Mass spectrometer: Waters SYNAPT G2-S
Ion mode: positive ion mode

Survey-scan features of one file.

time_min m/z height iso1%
10.47 505.390 2.0e3 68
10.47 496.877 1.7e3 58
10.47 1002.732 1.5e3 53
10.51 904.694 1.5e3 -
10.53 610.185 5.9e3 54
10.53 958.702 2.7e3 51
10.53 447.405 1.7e3 -
10.53 860.669 1.3e3 -
10.55 914.679 5.6e3 54
10.58 772.615 1.7e3 56
10.60 870.652 7.8e3 52
10.63 826.626 1.1e4 41
10.63 847.557 1.7e3 39
10.63 684.564 1.5e3 -
10.65 327.254 3.1e4 19
10.67 509.325 7.0e4 26
10.67 493.351 2.7e4 27
10.67 488.395 1.8e4 26
10.69 552.485 1.4e3 -
10.70 782.600 1.2e4 43
10.70 803.529 2.0e3 49
10.70 447.406 1.3e3 -
10.72 635.490 3.6e3 74
10.72 471.287 1.3e3 30
10.74 759.503 2.6e3 44
10.75 738.573 9.4e3 39
10.78 971.738 1.9e3 -
10.78 716.481 1.2e3 -
10.82 621.451 1.2e3 41
10.83 715.476 3.2e3 -
10.83 655.476 2.1e3 44
10.85 694.547 6.4e3 45
10.85 650.521 2.1e3 42
10.85 671.452 1.9e3 41
10.85 699.502 1.6e3 49
10.85 677.440 1.5e3 -
10.85 884.668 1.4e3 -
10.94 840.643 2.2e3 54
11.01 550.629 4.7e4 37
11.01 664.510 3.5e3 69
11.01 796.615 2.9e3 44
11.05 485.303 6.7e3 31
11.05 469.330 4.3e3 32
11.07 593.419 1.0e4 32
11.07 572.489 5.0e3 31
11.07 383.316 3.1e3 34
11.09 577.445 4.6e3 37
11.10 752.587 3.3e3 49
11.15 663.454 3.4e4 41
11.15 701.410 1.7e4 39
11.15 685.436 1.3e4 41
11.15 731.492 7.0e3 68
11.15 607.392 3.4e3 43
11.15 721.506 2.2e3 50
11.15 495.267 1.7e3 36
11.15 708.513 1.3e3 42
11.17 551.329 1.7e3 45
11.21 708.562 3.2e3 36
11.29 693.532 2.6e3 73
11.32 522.598 8.4e3 46
11.32 664.537 1.9e3 -
11.37 486.307 1.9e3 -
11.59 537.356 1.4e5 25
11.59 516.427 5.0e4 28
11.59 521.382 4.5e4 30
11.59 355.285 3.7e4 19
11.59 327.254 1.5e4 19
11.59 1019.775 6.9e3 59
11.59 1035.750 3.0e3 -
11.71 722.552 2.5e3 67
11.83 691.492 1.7e3 43
11.83 612.556 1.2e3 38
11.91 929.722 2.1e3 -
11.99 908.792 1.4e3 -
12.05 668.620 4.6e3 48
12.06 696.650 1.5e3 59
12.10 751.572 1.4e3 43
12.13 649.482 1.3e3 -
12.16 752.074 1.2e3 51
12.28 539.383 1.4e3 54
12.31 885.716 1.5e3 -
12.31 689.479 1.3e3 34
12.37 536.165 5.5e3 50
12.39 902.694 2.4e3 46
12.50 930.725 1.5e3 -
12.62 780.594 1.3e3 77
12.64 885.717 1.6e3 -
12.75 230.248 1.4e3 -
12.77 279.094 2.5e3 -
12.77 880.761 2.2e3 59
12.80 996.756 1.9e3 59
12.89 565.387 7.0e4 29
12.89 544.457 2.9e4 31
12.89 549.413 2.4e4 33
12.89 355.285 1.3e4 23
12.89 383.316 7.5e3 28
12.89 1075.837 3.8e3 54
12.89 1091.811 2.2e3 86
12.93 952.730 2.7e3 -
12.95 901.691 4.0e3 -
12.98 908.703 3.0e3 50
12.98 953.732 1.7e3 27
13.02 598.629 2.4e3 48
13.02 882.689 1.4e3 53
13.04 304.300 1.3e3 20
13.05 131.064 3.6e3 -
13.05 124.088 2.1e3 -
13.09 255.220 3.7e3 25
13.09 199.005 2.1e3 -
13.09 130.967 1.4e3 -
13.10 246.863 7.0e4 7
13.10 141.959 1.6e4 -
13.10 113.964 1.2e4 -
13.10 376.821 9.6e3 -
13.10 244.867 6.3e3 -
13.10 360.846 6.2e3 -
13.10 250.859 5.0e3 -
13.10 139.989 5.0e3 -
13.10 198.941 4.4e3 -
13.10 506.778 4.3e3 -
13.10 245.866 4.0e3 -
13.10 216.912 3.7e3 -
13.10 344.873 3.5e3 -
13.10 287.889 3.3e3 -
13.10 122.965 3.3e3 -
13.10 255.940 3.0e3 -
13.10 100.957 2.7e3 -
13.10 522.752 2.6e3 -
13.10 110.009 2.4e3 -
13.10 202.873 1.8e3 -
13.10 298.878 1.7e3 -
13.10 260.889 1.6e3 -
13.10 115.980 1.6e3 -
13.10 392.794 1.6e3 -
13.10 182.963 1.5e3 -
13.10 316.797 1.5e3 -
13.10 274.945 1.4e3 -
13.10 218.911 1.4e3 -
13.10 636.735 1.3e3 -
13.10 218.868 1.3e3 -
13.10 232.924 1.3e3 -
13.12 230.890 3.3e4 -
13.12 125.987 3.2e3 -
13.12 192.941 2.3e3 -
13.12 103.956 2.0e3 -
13.12 228.895 1.7e3 -
13.12 144.983 1.7e3 -
13.14 318.865 2.4e3 -
13.14 208.914 2.2e3 -
13.14 218.940 1.3e3 -
13.14 334.837 1.3e3 -
13.16 206.917 3.7e3 -
13.16 234.912 1.5e3 -
13.20 190.945 2.3e3 -
13.22 214.918 1.4e3 -
13.27 104.009 2.1e3 -
13.39 137.988 3.3e3 7
13.68 267.953 1.4e3 -
